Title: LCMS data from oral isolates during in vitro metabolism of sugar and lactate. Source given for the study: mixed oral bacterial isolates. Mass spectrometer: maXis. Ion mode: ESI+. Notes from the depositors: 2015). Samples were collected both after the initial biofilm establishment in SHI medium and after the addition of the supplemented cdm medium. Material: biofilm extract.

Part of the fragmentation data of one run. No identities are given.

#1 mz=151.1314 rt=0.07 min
106.0616: 49 / 106.9818: 55 / 120.0803: 150 / 121.0831: 135 / 128.9905: 47 / 132.0013: 58 / 134.0968: 471 / 135.1038: 999 / 136.1056: 221 / 151.1295: 276

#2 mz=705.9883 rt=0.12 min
418.4945: 152 / 530.0655: 143 / 602.0162: 243 / 613.0805: 127 / 624.3871: 129 / 626.9807: 118 / 644.0122: 999 / 645.0106: 328 / 646.0399: 129 / 705.9788: 332

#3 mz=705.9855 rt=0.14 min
268.9466: 147 / 312.1555: 165 / 547.4945: 145 / 570.0459: 130 / 602.0204: 172 / 603.0255: 117 / 620.8165: 117 / 644.0084: 999 / 646.0305: 225 / 705.9769: 407

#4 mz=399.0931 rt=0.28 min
150.9992: 122 / 162.0490: 161 / 180.9031: 913 / 182.9061: 107 / 216.9184: 159 / 217.0299: 110 / 218.9223: 130 / 219.0269: 999 / 221.0245: 111 / 280.0883: 94

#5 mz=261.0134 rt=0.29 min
164.9286: 202 / 171.0187: 87 / 177.1684: 92 / 202.1028: 92 / 203.0511: 999 / 229.0325: 553 / 230.0316: 112 / 243.0450: 89 / 244.9007: 152 / 259.1288: 98

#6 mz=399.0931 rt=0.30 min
162.0491: 228 / 180.9039: 595 / 217.0315: 237 / 218.9858: 95 / 219.0273: 999 / 220.0306: 92 / 221.0219: 134 / 261.0513: 79 / 300.8619: 67 / 310.0392: 67

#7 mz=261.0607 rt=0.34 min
98.9841: 135 / 145.0487: 82 / 147.0036: 39 / 164.9305: 57 / 201.0352: 50 / 203.0511: 41 / 229.0301: 375 / 243.0434: 57 / 259.0423: 67 / 261.0575: 999

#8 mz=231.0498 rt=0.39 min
118.9658: 120 / 126.0016: 115 / 136.1157: 115 / 168.0126: 160 / 184.1107: 145 / 185.1175: 118 / 199.0224: 270 / 200.0226: 141 / 229.0295: 136 / 231.0459: 999

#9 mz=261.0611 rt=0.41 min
130.0484: 64 / 132.1021: 198 / 141.0140: 143 / 169.0071: 25 / 201.0360: 31 / 213.1247: 26 / 229.0308: 187 / 230.0381: 30 / 243.0452: 27 / 261.0575: 999

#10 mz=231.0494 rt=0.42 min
121.0340: 170 / 126.0418: 170 / 132.1010: 255 / 140.0774: 166 / 168.0104: 271 / 170.0827: 166 / 199.0237: 289 / 213.0343: 215 / 214.0130: 222 / 231.0477: 999

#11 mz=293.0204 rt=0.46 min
132.1006: 180 / 138.0547: 173 / 144.1013: 286 / 156.9809: 254 / 161.0692: 286 / 174.9879: 230 / 230.1362: 631 / 258.1326: 198 / 276.1424: 999 / 277.1451: 198

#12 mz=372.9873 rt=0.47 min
132.1020: 920 / 156.9788: 999 / 166.0270: 226 / 226.1204: 525 / 254.9594: 579 / 272.9668: 537 / 275.0013: 308 / 325.0546: 305 / 339.0249: 302 / 355.0212: 281

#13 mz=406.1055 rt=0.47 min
156.9806: 671 / 172.9513: 432 / 174.9888: 762 / 189.9548: 345 / 190.9637: 355 / 288.0705: 391 / 289.9726: 396 / 290.9797: 999 / 306.0844: 647 / 307.9813: 741

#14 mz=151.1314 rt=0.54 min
116.9354: 38 / 119.0844: 31 / 120.0804: 54 / 122.0564: 33 / 130.0275: 36 / 134.0954: 296 / 135.1032: 999 / 136.1067: 127 / 148.1120: 31 / 151.1313: 199

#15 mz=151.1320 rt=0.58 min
85.9971: 39 / 104.0480: 39 / 107.0686: 45 / 120.0786: 85 / 121.0812: 55 / 134.0957: 405 / 135.1030: 999 / 136.1064: 277 / 137.0250: 38 / 151.1298: 199

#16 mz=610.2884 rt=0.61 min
127.0856: 726 / 155.0811: 972 / 170.0438: 371 / 238.1149: 409 / 272.0691: 355 / 286.1374: 999 / 311.1153: 404 / 365.1824: 355 / 410.9516: 366 / 473.0683: 350

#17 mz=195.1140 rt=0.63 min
110.0019: 73 / 110.9726: 101 / 119.0562: 115 / 136.0252: 69 / 137.0168: 356 / 151.0313: 999 / 151.0830: 66 / 154.9413: 115 / 164.9774: 70 / 179.1151: 73

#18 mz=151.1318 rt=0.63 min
91.0544: 49 / 106.0641: 47 / 120.0806: 108 / 122.0190: 49 / 124.9894: 49 / 134.0966: 360 / 135.0359: 52 / 135.1028: 999 / 136.1082: 170 / 151.1292: 195

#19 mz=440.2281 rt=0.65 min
127.0852: 119 / 140.0834: 120 / 143.0230: 124 / 190.0813: 141 / 192.0289: 114 / 219.9745: 120 / 320.1775: 117 / 429.9384: 115 / 431.1690: 152 / 440.2224: 999

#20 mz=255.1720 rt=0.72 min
141.0992: 118 / 148.0576: 118 / 156.9611: 125 / 185.0892: 297 / 190.0209: 118 / 200.1466: 152 / 220.9319: 125 / 227.9592: 132 / 243.9975: 118 / 255.1688: 999

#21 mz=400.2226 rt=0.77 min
127.0837: 210 / 155.0801: 386 / 244.1297: 711 / 254.1466: 321 / 297.1926: 214 / 301.1480: 386 / 325.1847: 193 / 377.9938: 203 / 398.2170: 238 / 400.2181: 999

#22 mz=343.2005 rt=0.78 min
127.0865: 257 / 155.0829: 161 / 187.1070: 999 / 188.1073: 177 / 244.1272: 488 / 254.1575: 157 / 267.1186: 117 / 282.9562: 117 / 341.1906: 166 / 343.1956: 464

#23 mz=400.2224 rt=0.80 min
127.0851: 390 / 141.1026: 152 / 155.0809: 581 / 157.0958: 209 / 226.1182: 154 / 244.1287: 999 / 254.1468: 357 / 272.1578: 163 / 301.1521: 410 / 325.1900: 427

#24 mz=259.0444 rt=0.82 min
126.0732: 596 / 171.9489: 696 / 185.0162: 676 / 194.9607: 646 / 195.1497: 656 / 195.9178: 605 / 211.9235: 666 / 216.1211: 757 / 226.0672: 626 / 257.2484: 999

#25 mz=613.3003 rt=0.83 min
152.0803: 180 / 153.0808: 180 / 208.1136: 214 / 243.0448: 154 / 253.1284: 142 / 329.0087: 202 / 368.1644: 154 / 372.0160: 147 / 520.6957: 169 / 613.2940: 999

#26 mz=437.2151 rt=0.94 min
110.0694: 166 / 156.0745: 309 / 183.1084: 172 / 203.1034: 642 / 250.0222: 204 / 306.1158: 166 / 351.2703: 190 / 384.6932: 198 / 431.1400: 169 / 437.2142: 999

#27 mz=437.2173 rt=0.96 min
110.0697: 301 / 127.0852: 169 / 131.0531: 157 / 156.0755: 695 / 169.0565: 166 / 203.0998: 406 / 207.0583: 157 / 329.0590: 159 / 377.0458: 161 / 437.2109: 999

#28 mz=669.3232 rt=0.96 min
130.0503: 132 / 155.0781: 132 / 301.9378: 143 / 311.1750: 158 / 415.9493: 134 / 540.0175: 140 / 561.4492: 195 / 622.0281: 999 / 630.1934: 176 / 669.3170: 281

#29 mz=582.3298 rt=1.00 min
129.0996: 158 / 215.1386: 203 / 225.1236: 113 / 226.1209: 110 / 239.1479: 109 / 241.1001: 150 / 282.9729: 128 / 447.2342: 109 / 455.2496: 131 / 582.3215: 999

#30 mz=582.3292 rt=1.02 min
129.0645: 72 / 129.1030: 303 / 187.1069: 125 / 195.0737: 124 / 215.1375: 205 / 240.1328: 88 / 267.1544: 67 / 357.1765: 145 / 465.2461: 79 / 582.3210: 999
